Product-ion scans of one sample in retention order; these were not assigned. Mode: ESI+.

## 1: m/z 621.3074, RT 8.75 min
over 50%: 540.0059
10 to 50%: 558.0193	537.2709	477.9908	475.9945	393.9709	360.1914	295.1649	263.1391	216.1216

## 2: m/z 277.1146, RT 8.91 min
over 50%: 120.0799
10 to 50%: 231.1135	186.0892	128.0668
up to 10%: 275.1213	185.1055	168.0792	161.0530	121.0834	103.0476

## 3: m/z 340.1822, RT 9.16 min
over 50%: 181.0974
10 to 50%: 229.1579	209.0911	182.1015
up to 10%: 210.0949	98.0628

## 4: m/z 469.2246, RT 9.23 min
over 50%: 197.1283	181.0968
10 to 50%: 254.0865	243.1337	231.0426	209.0889	177.0303	164.0358	162.0182	132.1039

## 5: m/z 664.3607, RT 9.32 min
over 50%: 244.1290
10 to 50%: 326.2063	322.1752	245.1304	229.1541
up to 10%: 622.0312	227.1027	212.1026	169.1354	147.0760

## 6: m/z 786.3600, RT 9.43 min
over 50%: 229.1545	213.0872
10 to 50%: 558.2186	487.1826	284.1229	230.1569
up to 10%: 512.2664	488.1867	238.1178	214.0915

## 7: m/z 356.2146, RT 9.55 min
over 50%: 197.1298
10 to 50%: 169.1346	169.0975	152.0595	137.0756	132.1037	129.0658
up to 10%: 211.1106	198.1252	141.0999

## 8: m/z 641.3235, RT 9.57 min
over 50%: 286.1759	183.1481
10 to 50%: 538.3033	330.2176	229.1530	217.1317	211.1425	189.1227	184.1541	120.0805

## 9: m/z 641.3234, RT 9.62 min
over 50%: 183.1497
10 to 50%: 425.2151	367.2022	366.1965	295.1598	286.1742	229.1549	217.1345	211.1422	120.0804

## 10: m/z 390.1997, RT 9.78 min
over 50%: 231.1145	120.0802
10 to 50%: 279.1299	232.1133	186.0901	132.0993	129.1057	121.0877
up to 10%: 230.0976	120.1295

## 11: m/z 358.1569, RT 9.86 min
over 50%: 197.1271
10 to 50%: 198.1325	116.0322
up to 10%: 247.1377	225.1185	183.0726	170.0692	152.1166	141.0625	134.0450

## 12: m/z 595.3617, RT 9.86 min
over 50%: 309.1794
10 to 50%: 313.1162	196.0987
up to 10%: 595.3535	310.1819	196.0711	162.0992	154.0843	140.0440	120.0834

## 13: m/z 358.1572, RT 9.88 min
over 50%: 197.1298
10 to 50%: 225.1225	168.0998	141.0662	140.0726	134.0483	129.0672
up to 10%: 311.1812	296.0832	184.0711

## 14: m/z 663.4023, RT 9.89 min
over 50%: 229.1551
10 to 50%: 322.1756	230.1567	183.1458
up to 10%: 622.0181	439.2930	435.2644	330.0561	323.1785	309.1761

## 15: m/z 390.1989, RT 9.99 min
over 50%: 120.0814
10 to 50%: 197.1291	166.0843	121.0842	103.0533
up to 10%: 186.0952	167.0960	148.0751	129.0693	116.9099

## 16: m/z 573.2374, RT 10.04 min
over 50%: 330.0588	136.0615
10 to 50%: 331.0587	329.1466
up to 10%: 340.1533	330.1578	272.1657	188.0707	137.0630	98.9838

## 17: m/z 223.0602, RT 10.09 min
over 50%: 207.0330	190.9994
10 to 50%: 214.9738	209.0087	208.1038	192.9944	181.0948	174.1027	162.0565	120.0832

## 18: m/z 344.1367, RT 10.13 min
over 50%: 240.2293
10 to 50%: 241.2371	235.0969	213.1099	201.1192	183.1673	141.1029
up to 10%: 267.0575	226.2216	186.0743

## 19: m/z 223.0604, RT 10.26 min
over 50%: 209.0153	207.0332
10 to 50%: 191.0013	179.1244	176.0759	171.1170	169.0351	137.0746	110.0986	95.0915

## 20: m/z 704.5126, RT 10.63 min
over 50%: 563.5007
10 to 50%: 565.5174	564.5040	544.1904	438.1954	437.1987	330.0599	312.2684	136.0744	123.1158

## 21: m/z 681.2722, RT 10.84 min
over 50%: 681.2751
10 to 50%: 679.4573	635.2695	591.2846	538.5020	537.4933	315.1298
up to 10%: 349.2296	339.0949	134.0466

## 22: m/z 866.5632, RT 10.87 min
over 50%: 563.5044
10 to 50%: 565.4998	564.5045	239.2359	220.0334
up to 10%: 782.5189	566.5074	555.2539	304.0825	188.0887

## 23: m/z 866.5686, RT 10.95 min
over 50%: 563.4988
10 to 50%: 566.5029	565.5065	564.5061	220.0382
up to 10%: 830.5574	783.5372	563.5899	304.0762	289.0968

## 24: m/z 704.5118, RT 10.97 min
over 50%: 563.4998
10 to 50%: 565.4849	564.5011	237.2210
up to 10%: 565.5266	327.2895	266.1037	253.2561	135.1249	121.1026

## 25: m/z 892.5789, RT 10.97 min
over 50%: 589.5197
10 to 50%: 808.5351	590.5158	220.0370
up to 10%: 591.5295	304.0730	290.1162	268.0622	265.2541	206.1011

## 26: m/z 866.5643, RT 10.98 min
over 50%: 563.5038
10 to 50%: 565.5043	564.4988
up to 10%: 566.4823	304.0797	265.1025	239.2425	220.0343	188.0919

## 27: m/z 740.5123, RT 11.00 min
over 50%: 603.5333
10 to 50%: 740.5223	738.5034	737.5088	697.4710	599.5002	577.5171	576.5051	164.0067	95.0853

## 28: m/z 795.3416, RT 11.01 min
over 50%: 795.3380
up to 10%: 705.3474	659.3343	451.3136	437.1956	372.7570	318.3132	273.1135	201.1278	136.0604

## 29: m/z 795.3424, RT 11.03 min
over 50%: 795.3406
10 to 50%: 705.3475
up to 10%: 749.3314	706.3504	495.9769	438.3400	397.1499	287.1550	215.1673	134.0916

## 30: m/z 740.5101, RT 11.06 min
over 50%: 603.5336
10 to 50%: 697.4703	599.4991	577.5198	265.2536	164.0070
up to 10%: 740.5204	698.4771	575.5020	120.9659

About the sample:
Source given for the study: Colostethus panamansis
Mass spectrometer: maXis
Study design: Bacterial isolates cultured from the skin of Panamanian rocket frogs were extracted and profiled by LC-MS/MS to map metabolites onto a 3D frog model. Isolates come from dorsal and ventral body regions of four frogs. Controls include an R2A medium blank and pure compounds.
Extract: ethyl acetate
Setting: ventral skin
Medium: R2A broth
Dataset: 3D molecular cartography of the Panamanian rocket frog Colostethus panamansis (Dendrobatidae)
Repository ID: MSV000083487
